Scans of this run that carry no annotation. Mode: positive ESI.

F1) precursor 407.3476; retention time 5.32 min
79.064,9
82.073,24
86.104,47
93.076,11
98.989,13
104.116,11
105.028,8
125.005,39
143.020,9
172.954,12
184.078,100
185.083,9
264.273,56
265.273,20

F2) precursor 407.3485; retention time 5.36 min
79.061,7
82.072,9
86.105,41
96.088,7
104.112,11
125.006,67
136.935,5
154.947,5
184.078,100
186.021,4
264.273,49
265.165,5
265.300,6
337.207,8

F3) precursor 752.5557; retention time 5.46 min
79.061,3
81.078,3
86.104,34
87.051,2
95.091,4
104.113,2
125.005,22
184.078,100
185.081,9
361.279,3

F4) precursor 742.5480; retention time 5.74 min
81.077,4
86.104,30
95.094,3
125.006,21
146.987,2
184.078,100
185.081,3
601.516,4
683.505,3

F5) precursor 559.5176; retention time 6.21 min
79.062,4
83.093,4
87.050,6
87.089,7
91.063,8
94.077,6
109.093,4
130.063,4
173.144,7
257.056,4
379.926,6
401.220,4
522.480,4
559.521,100

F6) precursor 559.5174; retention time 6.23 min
87.048,6
91.061,5
134.068,6
184.090,7
212.105,5
225.042,6
260.329,5
284.300,11
288.241,5
337.165,5
469.330,5
530.081,6
557.495,8
559.517,100

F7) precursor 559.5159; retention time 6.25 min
88.053,6
95.090,4
125.006,3
198.993,4
225.059,6
232.791,5
250.251,4
251.055,4
284.293,6
402.220,5
417.336,4
529.283,4
545.367,5
559.520,100

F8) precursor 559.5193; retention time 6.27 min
81.076,7
83.093,13
87.050,7
187.116,9
216.069,5
227.136,5
240.271,6
255.088,7
268.263,6
271.274,5
353.213,5
362.138,5
516.343,7
559.518,100

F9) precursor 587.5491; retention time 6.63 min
86.112,4
159.124,5
165.056,4
196.117,3
282.241,3
282.261,4
282.287,10
283.286,17
284.285,4
294.326,4
300.312,3
310.317,4
543.429,4
587.549,100

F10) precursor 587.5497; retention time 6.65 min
110.108,4
116.076,4
138.017,3
139.119,5
221.230,3
243.099,3
282.284,12
283.284,15
284.261,5
284.293,3
293.198,3
334.311,3
349.208,4
587.552,100

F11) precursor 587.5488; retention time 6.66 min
77.068,3
85.111,3
87.046,3
113.087,4
184.079,4
221.046,4
281.299,3
283.286,17
284.291,4
285.998,7
349.230,4
437.220,4
455.536,5
587.550,100

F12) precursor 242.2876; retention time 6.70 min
93.019,9
117.065,11
119.093,13
129.031,9
129.054,8
131.031,7
158.043,9
161.113,4
174.094,13
207.133,4
216.136,8
242.289,100

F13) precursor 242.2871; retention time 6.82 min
85.108,34
96.088,11
127.040,6
129.057,10
157.072,10
190.923,14
207.134,5
242.288,100

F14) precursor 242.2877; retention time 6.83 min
85.108,5
100.123,7
115.017,8
129.053,7
130.050,14
131.030,9
216.126,8
242.286,100

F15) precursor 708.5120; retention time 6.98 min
147.122,20
251.050,35
327.081,100
328.081,21
383.143,97
384.145,20
439.205,84
440.210,22
495.268,92
496.271,32
551.331,49
607.394,52
608.398,18
663.455,30

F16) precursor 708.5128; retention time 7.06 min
147.120,17
251.050,30
327.081,83
328.084,17
383.142,72
384.144,17
439.206,77
440.208,20
495.268,100
496.271,26
551.330,46
607.391,46
608.398,15
663.455,27

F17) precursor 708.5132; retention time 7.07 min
251.051,25
327.080,72
383.143,75
439.205,86
440.209,22
495.268,100
496.271,23
551.329,53
552.334,20
607.393,50
608.393,22
663.455,35
664.458,17
708.516,18

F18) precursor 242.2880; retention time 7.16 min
85.098,13
95.009,8
113.022,14
120.033,6
121.027,11
129.051,18
213.117,10
223.168,17
242.289,100

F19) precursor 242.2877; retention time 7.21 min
82.083,8
85.109,5
95.027,8
113.032,10
116.020,6
129.051,16
145.049,7
173.078,4
186.105,5
242.286,100

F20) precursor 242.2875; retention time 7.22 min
86.066,13
109.082,13
130.039,9
131.052,9
133.092,10
142.164,13
145.047,10
159.086,5
223.174,8
242.289,100

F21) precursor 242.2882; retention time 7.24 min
85.106,11
112.054,8
113.020,8
126.064,11
129.035,8
129.055,17
145.041,7
163.073,5
202.106,7
209.117,8
242.288,100

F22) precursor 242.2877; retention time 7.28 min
85.105,9
100.117,9
124.094,11
127.041,10
129.053,17
133.072,9
161.095,6
172.103,8
184.194,15
200.083,5
213.091,10
214.115,6
226.123,6
242.288,100

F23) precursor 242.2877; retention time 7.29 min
113.023,13
115.041,10
116.994,7
124.095,6
127.037,6
129.053,14
150.073,6
169.802,5
200.087,9
207.137,4
242.289,100

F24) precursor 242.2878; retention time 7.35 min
129.054,15
187.103,11
223.165,11
242.289,100

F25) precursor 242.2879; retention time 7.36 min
85.108,10
107.968,7
115.018,6
129.058,6
146.039,5
168.131,9
175.067,6
186.075,7
205.119,8
242.287,100

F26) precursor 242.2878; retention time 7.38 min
85.108,19
104.057,10
107.090,11
113.027,16
114.022,18
124.097,13
129.057,40
131.049,11
147.044,10
173.144,7
181.085,10
184.095,9
224.169,15
242.287,100

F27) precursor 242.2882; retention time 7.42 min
111.015,6
129.055,11
145.047,9
147.041,8
159.094,8
210.037,7
223.168,12
229.107,9
242.291,100

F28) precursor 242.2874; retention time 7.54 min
84.096,5
85.107,14
114.022,6
131.033,9
145.050,4
147.043,6
162.068,6
171.077,7
201.116,6
204.106,7
242.288,100

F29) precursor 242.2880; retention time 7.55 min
90.983,11
113.027,9
129.053,12
147.040,14
242.290,100

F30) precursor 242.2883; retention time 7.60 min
77.013,7
93.053,8
111.041,10
113.027,15
117.014,10
129.049,20
135.095,10
173.041,6
182.856,12
187.134,7
225.141,7
242.287,100

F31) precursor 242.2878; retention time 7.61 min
77.011,7
85.106,13
94.071,13
115.020,7
123.085,8
129.053,37
130.056,9
135.086,10
158.107,12
199.118,7
242.287,100

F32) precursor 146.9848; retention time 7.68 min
105.947,4
106.073,6
121.972,11
123.971,100
125.943,3
133.966,24

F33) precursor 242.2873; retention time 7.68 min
111.089,5
130.055,7
145.050,6
147.050,5
157.083,8
223.169,10
242.288,100

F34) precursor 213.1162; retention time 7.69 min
105.049,5
119.067,26
129.049,8
131.047,12
168.076,12
173.099,11
195.138,8
213.118,100

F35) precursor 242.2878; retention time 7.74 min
113.023,6
129.044,11
133.977,5
147.016,3
147.043,6
158.093,4
165.121,7
200.123,4
212.100,5
223.164,3
229.099,4
242.289,100

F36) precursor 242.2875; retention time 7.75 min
78.008,10
79.027,12
81.076,19
85.110,46
86.108,19
95.016,9
97.107,9
111.042,14
113.018,9
117.074,13
129.057,9
133.026,17
171.103,11
242.285,100

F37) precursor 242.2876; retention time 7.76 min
111.045,10
129.058,13
139.067,13
147.043,10
160.093,15
226.121,9
242.290,100

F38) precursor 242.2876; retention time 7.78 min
95.011,13
113.015,8
118.071,6
121.072,8
129.056,21
130.046,5
131.039,9
139.085,7
145.028,4
147.043,6
242.289,100

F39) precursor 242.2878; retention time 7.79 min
85.108,17
90.980,6
118.044,10
129.035,12
129.054,30
133.974,11
145.048,26
169.102,9
174.118,9
183.033,11
184.121,10
225.143,11
242.290,100

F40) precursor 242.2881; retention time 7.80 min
85.104,7
86.105,11
100.964,10
113.023,12
129.058,15
146.047,5
185.134,6
201.101,5
225.099,8
242.287,100

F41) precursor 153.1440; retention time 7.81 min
82.074,10
95.064,22
108.074,17
110.071,12
113.898,12
125.115,9
138.121,6
153.143,100

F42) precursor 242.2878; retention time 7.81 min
85.110,7
97.037,8
109.081,7
113.024,10
114.027,9
129.056,10
131.032,7
145.055,9
181.219,6
203.098,6
242.289,100

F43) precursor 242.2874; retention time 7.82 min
115.018,11
129.054,10
130.053,8
149.026,10
203.127,7
207.138,8
223.167,5
242.286,100

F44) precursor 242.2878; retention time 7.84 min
85.111,11
86.033,4
113.026,8
114.023,3
116.016,5
129.036,5
129.053,14
131.054,5
133.082,5
138.060,5
142.166,4
147.047,5
225.168,5
242.288,100

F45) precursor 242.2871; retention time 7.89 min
76.029,10
147.048,19
147.093,7
164.059,7
177.167,6
201.117,5
223.167,13
242.287,100

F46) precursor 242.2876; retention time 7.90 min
78.014,7
83.093,6
85.108,10
95.021,11
111.041,9
113.023,12
115.018,9
129.052,19
136.101,12
146.098,8
147.042,5
186.149,9
207.132,8
242.288,100

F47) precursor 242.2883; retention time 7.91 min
122.944,7
123.087,6
129.052,13
223.143,4
223.165,5
227.118,8
242.287,100

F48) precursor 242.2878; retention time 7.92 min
85.108,21
102.021,8
110.048,7
113.027,8
115.064,5
124.083,9
129.053,8
187.110,5
203.089,9
223.134,6
224.107,8
242.288,100

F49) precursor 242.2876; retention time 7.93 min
82.063,11
95.103,18
111.041,7
113.017,10
115.018,12
121.104,9
127.036,9
129.037,4
129.055,20
134.075,9
146.045,6
242.287,100

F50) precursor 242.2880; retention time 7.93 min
79.049,9
85.108,8
111.046,8
113.021,17
121.107,7
167.106,4
171.068,6
179.099,8
200.107,6
222.872,10
242.287,100

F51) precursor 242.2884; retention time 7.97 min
94.033,10
103.041,11
111.043,4
113.022,9
129.050,8
147.041,5
156.999,8
159.063,7
160.045,14
186.084,8
197.084,8
227.131,7
242.290,100

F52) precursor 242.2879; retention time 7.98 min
91.061,7
95.012,5
95.080,5
113.028,7
129.048,10
145.045,8
160.087,8
173.109,9
215.222,8
242.287,100

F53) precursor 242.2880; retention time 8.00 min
81.075,8
85.108,7
95.009,5
113.023,14
129.053,8
159.073,6
242.291,100

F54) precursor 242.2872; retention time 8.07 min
81.039,8
85.109,8
97.074,6
111.044,6
121.081,5
127.035,7
129.053,18
147.040,8
160.089,10
205.112,7
205.784,12
227.143,7
242.288,100

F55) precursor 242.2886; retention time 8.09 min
85.103,7
95.012,4
113.022,6
129.053,15
145.050,7
175.085,4
221.168,9
242.289,100

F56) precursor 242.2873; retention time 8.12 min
88.986,5
100.120,7
109.038,6
113.025,5
121.072,4
129.053,20
137.064,10
145.049,9
242.287,100

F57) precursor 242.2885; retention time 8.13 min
85.109,6
111.048,11
126.135,7
129.052,7
131.031,4
187.137,5
242.288,100

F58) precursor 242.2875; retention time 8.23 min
95.012,8
99.106,11
113.067,17
129.052,21
130.057,6
131.017,13
148.046,6
184.067,11
200.115,9
207.139,13
216.130,8
221.152,9
229.117,8
242.287,100

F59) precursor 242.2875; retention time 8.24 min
85.108,11
95.014,5
113.032,8
121.107,6
129.054,15
130.047,6
147.038,5
202.122,4
216.129,5
226.096,3
242.289,100

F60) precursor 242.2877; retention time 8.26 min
95.023,6
107.059,7
113.020,19
129.052,13
131.035,7
131.050,6
133.030,5
145.092,8
146.099,9
168.051,5
199.130,7
223.163,7
226.142,6
242.288,100

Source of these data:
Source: Mus musculus
Instrument: impact
Preparation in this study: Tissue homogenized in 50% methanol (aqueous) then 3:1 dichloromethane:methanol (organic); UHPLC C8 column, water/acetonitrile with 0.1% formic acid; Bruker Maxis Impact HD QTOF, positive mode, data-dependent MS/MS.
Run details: time: 8 weeks post-infection; extract: organic (dichloromethane:methanol 3:1); material: ear tissue, lesion-adjacent edge or matched edge; treatment: Leishmania major infection
Title: Leishmania major ear infection Apr 2017
MassIVE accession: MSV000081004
